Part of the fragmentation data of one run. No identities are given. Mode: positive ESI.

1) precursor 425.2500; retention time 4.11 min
n,Mass,rel_int
1,425.2538,1000
2,413.7570,39
3,334.7914,36
4,222.1378,37
5,213.1632,33
6,187.1488,46
7,179.9077,37
8,173.1333,36
9,161.1330,54
10,159.1168,33
11,157.1013,39
12,155.8017,30
13,147.1171,41
14,145.1015,46
15,139.9658,31
16,133.1009,48
17,123.1170,38
18,121.1013,41
19,107.0856,54
20,105.0708,34
21,95.0859,46
22,93.0700,33

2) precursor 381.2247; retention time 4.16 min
n,Mass,rel_int
1,381.2249,1000
2,379.1244,20
3,363.3000,27
4,228.0483,33
5,182.1928,16
6,173.1322,23
7,119.0849,15
8,112.9632,18
9,109.1014,27
10,107.0855,19
11,95.0854,20
12,84.0806,15
13,81.0704,17
14,72.0811,31
15,70.0656,19

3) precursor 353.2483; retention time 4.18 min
n,Mass,rel_int
1,353.2501,1000
2,335.2374,228
3,317.2272,68
4,298.1070,98
5,252.1870,62
6,225.1633,72
7,211.1482,121
8,209.1334,57
9,197.1327,76
10,185.1329,73
11,183.1169,58
12,171.1166,63
13,159.1171,100
14,157.1015,147
15,145.1013,81
16,143.0854,69
17,133.1014,56
18,119.0858,77
19,107.0852,62
20,95.0858,83
21,93.0701,53
22,81.0703,78

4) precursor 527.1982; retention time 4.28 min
n,Mass,rel_int
1,527.2003,521
2,509.1823,123
3,491.1776,60
4,465.2557,79
5,447.2431,567
6,429.2325,648
7,412.2239,92
8,411.2220,1000
9,393.2095,452
10,359.8597,47
11,352.9207,40
12,331.0820,206
13,290.1246,46
14,184.8804,42
15,128.0514,38
16,116.0704,44

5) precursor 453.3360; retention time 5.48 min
n,Mass,rel_int
1,453.3419,917
2,435.3268,441
3,215.1796,1000
4,213.1642,324
5,201.1640,786
6,187.1480,536
7,175.1485,865
8,173.1328,685
9,161.1327,414
10,159.1171,769
11,147.1169,586
12,145.1017,509
13,135.1171,373
14,133.1016,541
15,121.1014,703
16,119.0861,519
17,109.1013,605
18,107.0855,646
19,105.0700,420
20,95.0856,761
21,93.0700,317
22,81.0703,549

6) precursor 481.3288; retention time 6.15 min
n,Mass,rel_int
1,481.3307,1000
2,463.2732,164
3,406.4201,14
4,338.2559,33
5,337.2544,18
6,320.2444,25
7,305.7121,16
8,213.1656,15
9,208.0649,18
10,198.0964,13
11,184.0730,13
12,145.1013,13
13,126.0221,86
14,64.0041,11

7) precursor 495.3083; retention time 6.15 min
n,Mass,rel_int
1,495.3069,1000
2,439.9306,26
3,397.7252,27
4,322.2339,26
5,290.7177,26
6,209.8805,24
7,184.0737,166
8,114.0160,23
9,107.0855,24
10,75.0051,27

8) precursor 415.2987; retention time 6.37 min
n,Mass,rel_int
1,415.3043,1000
2,397.3112,101
3,394.3496,80
4,268.7246,78
5,207.1015,62
6,145.0615,82
7,135.1166,70
8,115.0366,265
9,80.0719,50
10,59.0030,63

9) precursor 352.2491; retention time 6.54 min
n,Mass,rel_int
1,335.1677,1000
2,81.0703,219
3,74.0966,829
4,52.0712,158

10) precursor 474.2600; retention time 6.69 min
n,Mass,rel_int
1,458.6962,59
2,201.0077,233
3,184.0040,91
4,152.0320,1000
5,139.0238,297
6,67.0110,43

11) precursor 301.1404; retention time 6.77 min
n,Mass,rel_int
1,273.1599,1000
2,255.2097,273
3,221.8532,251
4,181.9857,249
5,95.0865,230

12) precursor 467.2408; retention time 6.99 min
n,Mass,rel_int
1,467.2447,1000
2,403.1407,88
3,295.3186,74
4,294.3145,327
5,267.8245,62
6,233.1513,80
7,219.8419,66
8,151.1240,68

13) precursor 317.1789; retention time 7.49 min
n,Mass,rel_int
1,317.1792,1000
2,280.7520,83
3,163.0488,74

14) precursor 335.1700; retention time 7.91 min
n,Mass,rel_int
1,335.1672,1000
2,333.1508,409
3,331.1355,181
4,285.1315,35
5,255.8181,26
6,240.9169,29
7,237.0591,30
8,227.0549,29
9,199.0285,24
10,199.0070,25
11,161.8163,24
12,135.9641,23
13,90.9480,38
14,72.9377,40
15,70.9583,24

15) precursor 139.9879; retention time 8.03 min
n,Mass,rel_int
1,139.9882,34
2,116.9720,1000
3,98.9615,98
4,74.0968,187
5,57.9354,160

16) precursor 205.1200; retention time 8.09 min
n,Mass,rel_int
1,205.1225,149
2,154.9905,57
3,131.9743,432
4,113.9638,1000
5,72.9374,64

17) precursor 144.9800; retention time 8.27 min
n,Mass,rel_int
1,144.9823,35
2,121.9663,1000
3,103.9557,151
4,62.9295,204

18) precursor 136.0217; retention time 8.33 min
n,Mass,rel_int
1,136.0217,1000
2,124.9256,26
3,118.9673,39
4,109.0761,94
5,107.0854,52
6,102.1385,26
7,94.8999,58
8,91.0544,25
9,81.0700,31
10,53.9872,24

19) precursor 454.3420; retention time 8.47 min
n,Mass,rel_int
1,454.3432,1000
2,440.1044,43
3,309.1282,43
4,305.2838,100
5,172.0492,149
6,156.0878,60
7,55.0258,33

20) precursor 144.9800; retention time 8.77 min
n,Mass,rel_int
1,144.9823,34
2,121.9663,1000
3,103.9557,154
4,62.9295,202

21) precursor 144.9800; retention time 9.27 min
n,Mass,rel_int
1,144.9824,32
2,121.9663,1000
3,103.9558,130
4,62.9296,170

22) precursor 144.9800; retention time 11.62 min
n,Mass,rel_int
1,121.9664,1000
2,103.9558,115
3,70.0265,52
4,62.9295,136
5,61.0804,46

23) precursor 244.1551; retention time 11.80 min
n,Mass,rel_int
1,244.1578,1000
2,203.1287,79
3,203.0435,61
4,187.0987,70
5,162.1036,97
6,109.9818,57
7,89.1003,56
8,74.1074,58

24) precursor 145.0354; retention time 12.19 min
n,Mass,rel_int
1,140.0299,68
2,122.0194,1000
3,121.9663,479
4,104.0088,32
5,103.9557,64
6,97.0078,93
7,84.9600,133
8,78.9973,34
9,62.9296,99

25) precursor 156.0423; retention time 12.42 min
n,Mass,rel_int
1,156.0423,1000
2,146.0531,63
3,142.9674,129
4,136.9427,60
5,132.9595,72
6,131.9747,210
7,115.9644,104
8,113.9640,423
9,102.9481,66
10,90.9478,117
11,74.0969,83
12,73.9380,67
13,72.9375,458
14,71.0805,49

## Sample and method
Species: Mus musculus
Acquired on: Q Exactive
Preparation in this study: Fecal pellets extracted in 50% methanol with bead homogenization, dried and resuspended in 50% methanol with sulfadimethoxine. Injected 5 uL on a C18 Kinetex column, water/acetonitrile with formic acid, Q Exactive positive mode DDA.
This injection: latitude and longitude as deposited: 40.10 N, 107.25 W; material: feces; treatment: vehicle (borate-buffered saline); social defeat: SD; method: C18 reverse phase, positive mode, Q Exactive; strain: C57BL/6N; time: day 62; setting: chronic disruption of rhythms
Dataset: ONR Primary - Stool
